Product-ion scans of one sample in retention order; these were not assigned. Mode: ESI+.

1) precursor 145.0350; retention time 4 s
84.960 11
97.007 7
121.966 12
122.019 100

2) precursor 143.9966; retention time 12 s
84.960 100
97.008 9
102.970 18
120.023 30
120.981 5
121.966 10
122.019 41

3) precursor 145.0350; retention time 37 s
84.960 19
97.007 8
104.009 4
121.966 13
122.019 100

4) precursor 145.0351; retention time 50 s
84.960 17
97.007 8
102.970 4
121.966 13
122.019 100

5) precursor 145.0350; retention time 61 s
84.960 17
97.007 9
121.966 14
122.019 100

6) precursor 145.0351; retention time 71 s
84.960 17
97.008 9
104.009 4
121.966 15
122.019 100

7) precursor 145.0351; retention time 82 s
84.960 16
97.007 7
102.970 3
104.008 3
121.966 13
122.019 100

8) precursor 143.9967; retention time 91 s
84.960 100
97.008 14
102.970 17
120.023 40
120.981 4
121.966 8
122.019 55

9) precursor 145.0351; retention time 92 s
84.960 17
97.008 9
121.966 13
122.019 100

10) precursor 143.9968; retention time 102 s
78.997 3
84.960 100
97.008 15
102.013 4
102.970 16
120.023 41
120.981 4
121.966 7
122.019 49

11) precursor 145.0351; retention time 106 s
84.960 16
97.007 9
102.970 3
121.966 14
122.019 100

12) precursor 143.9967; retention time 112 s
78.997 4
84.960 100
97.007 17
102.013 5
102.970 16
120.023 49
120.981 4
121.966 10
122.019 63

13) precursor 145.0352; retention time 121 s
62.930 3
84.960 12
97.008 8
104.009 3
121.966 18
122.019 100

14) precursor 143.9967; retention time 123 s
84.960 100
97.008 21
102.013 4
102.970 20
120.023 60
120.981 6
121.966 14
122.019 82

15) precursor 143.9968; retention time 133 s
78.997 7
84.960 100
97.008 22
102.013 6
102.970 20
120.024 80
120.981 6
121.966 20
122.019 91

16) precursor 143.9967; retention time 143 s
62.929 5
78.997 6
84.960 100
97.007 25
102.013 8
102.970 16
103.955 4
120.023 73
120.981 5
121.966 24
122.019 90

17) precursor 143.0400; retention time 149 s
78.997 4
79.018 3
84.960 46
97.008 22
102.013 10
102.970 7
120.023 100

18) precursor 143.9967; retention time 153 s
62.929 4
78.997 9
84.960 95
97.007 30
102.013 10
102.970 16
103.955 4
120.023 86
120.980 5
121.966 29
122.019 100

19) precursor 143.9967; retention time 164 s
62.929 6
78.997 7
79.018 5
84.960 88
97.008 29
102.013 8
102.970 15
103.955 4
120.023 80
120.981 5
121.966 30
122.019 100

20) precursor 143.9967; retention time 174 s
62.930 6
78.997 5
79.018 5
84.960 77
97.007 22
102.013 8
102.970 13
104.009 4
120.023 76
120.981 5
121.966 32
122.019 100

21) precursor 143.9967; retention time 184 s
60.958 4
62.929 6
78.997 8
79.018 7
84.960 78
97.007 27
102.013 8
102.970 13
103.955 4
104.009 4
120.023 73
120.981 4
121.966 36
122.019 100

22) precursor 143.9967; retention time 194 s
62.930 6
78.997 5
79.018 5
84.960 67
97.007 24
102.013 7
102.970 12
103.955 5
120.023 67
121.966 37
122.019 100

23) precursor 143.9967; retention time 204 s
62.929 5
78.997 6
79.018 10
84.960 65
88.023 5
97.007 24
102.013 6
102.970 10
103.955 7
104.008 4
120.023 75
121.966 45
122.019 100

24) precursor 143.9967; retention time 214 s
62.929 5
78.997 5
79.018 6
84.960 60
97.007 20
102.013 6
102.970 10
103.956 4
104.009 4
120.023 63
121.966 36
122.019 100

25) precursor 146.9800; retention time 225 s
64.928 25
80.084 3
105.954 6
119.085 4
122.019 16
123.964 100
124.015 33

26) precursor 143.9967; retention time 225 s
60.958 4
62.929 8
70.013 4
78.997 6
79.018 14
84.960 59
88.023 10
97.007 21
102.013 6
102.970 9
103.955 5
120.023 56
121.966 43
122.019 100

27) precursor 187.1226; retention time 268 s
60.047 3
88.021 20
90.948 3
122.965 4
187.123 100

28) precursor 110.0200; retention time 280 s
67.055 6
72.937 3
77.999 11
87.004 100
96.009 11

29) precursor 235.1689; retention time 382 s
57.070 17
60.961 4
176.143 7
179.106 24
235.166 100

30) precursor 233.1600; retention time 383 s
141.188 55
143.942 46
148.112 100
162.128 81
174.128 94

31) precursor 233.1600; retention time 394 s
148.111 49
174.127 100
190.157 34

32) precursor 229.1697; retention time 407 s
148.931 6
229.170 100

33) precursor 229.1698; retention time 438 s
123.068 4
229.170 100

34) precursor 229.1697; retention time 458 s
125.856 3
229.170 100

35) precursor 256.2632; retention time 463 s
224.066 7
256.263 100

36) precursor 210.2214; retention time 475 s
88.968 7
117.959 8
119.957 12
123.886 5
128.951 71
146.961 46
184.201 5
210.221 100

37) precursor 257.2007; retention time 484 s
80.948 11
81.878 6
87.977 7
140.068 8
167.889 6
198.127 11
257.201 100

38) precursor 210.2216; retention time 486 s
60.022 4
77.913 5
88.968 5
117.960 7
118.962 6
119.957 26
128.951 97
146.961 42
210.221 100

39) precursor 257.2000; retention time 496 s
66.093 6
78.903 6
80.948 7
87.977 5
199.123 8
257.201 100

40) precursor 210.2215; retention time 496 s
88.968 3
111.984 4
117.960 5
119.957 15
128.951 57
135.971 5
146.961 32
168.077 4
210.221 100

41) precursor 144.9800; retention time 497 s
62.929 19
103.955 13
121.966 100
144.982 4

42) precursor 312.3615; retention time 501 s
179.892 7
302.312 6
312.361 100

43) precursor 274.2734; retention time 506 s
248.904 4
274.274 100

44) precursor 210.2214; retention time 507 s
64.978 5
119.957 11
128.951 54
137.967 5
146.961 43
210.221 100

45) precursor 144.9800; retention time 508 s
62.929 20
103.955 13
121.966 100
144.982 4

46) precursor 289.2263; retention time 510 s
69.034 6
80.948 8
87.977 12
90.977 7
289.227 100

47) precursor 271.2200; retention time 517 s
68.881 6
125.880 6
150.976 6
188.131 7
271.216 100

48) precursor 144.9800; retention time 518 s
62.929 21
103.955 13
121.966 100
144.982 4

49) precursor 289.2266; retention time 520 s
87.977 13
119.865 7
175.842 7
195.205 6
230.190 8
267.058 8
269.829 7
269.858 7
289.228 100

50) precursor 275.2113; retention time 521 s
78.059 4
275.212 100

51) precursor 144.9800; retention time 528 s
62.929 21
103.955 14
121.966 100
144.982 4

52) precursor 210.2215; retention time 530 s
82.026 4
117.959 4
119.957 12
128.951 34
146.961 23
152.007 4
210.221 100

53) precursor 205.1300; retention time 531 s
72.937 8
113.964 100
131.974 41
134.096 3
148.112 3
154.990 8
162.128 12

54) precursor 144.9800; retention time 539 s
62.929 21
103.955 14
121.966 100
144.982 4

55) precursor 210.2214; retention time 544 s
118.960 3
119.957 16
128.950 40
146.961 33
151.048 4
152.007 4
210.221 100

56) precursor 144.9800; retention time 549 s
62.929 20
103.955 13
121.966 100
144.982 4

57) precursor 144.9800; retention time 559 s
62.929 19
103.955 13
121.966 100
144.982 4

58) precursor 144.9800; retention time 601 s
62.929 19
103.955 11
121.966 100
144.982 5

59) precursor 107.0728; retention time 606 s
50.047 7
55.061 7
79.054 10
107.073 100

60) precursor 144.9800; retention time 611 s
62.929 19
103.955 14
121.966 100
144.982 4

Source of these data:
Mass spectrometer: Q Exactive
Run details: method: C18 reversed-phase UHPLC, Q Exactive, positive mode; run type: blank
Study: SEED - Rat Cecum
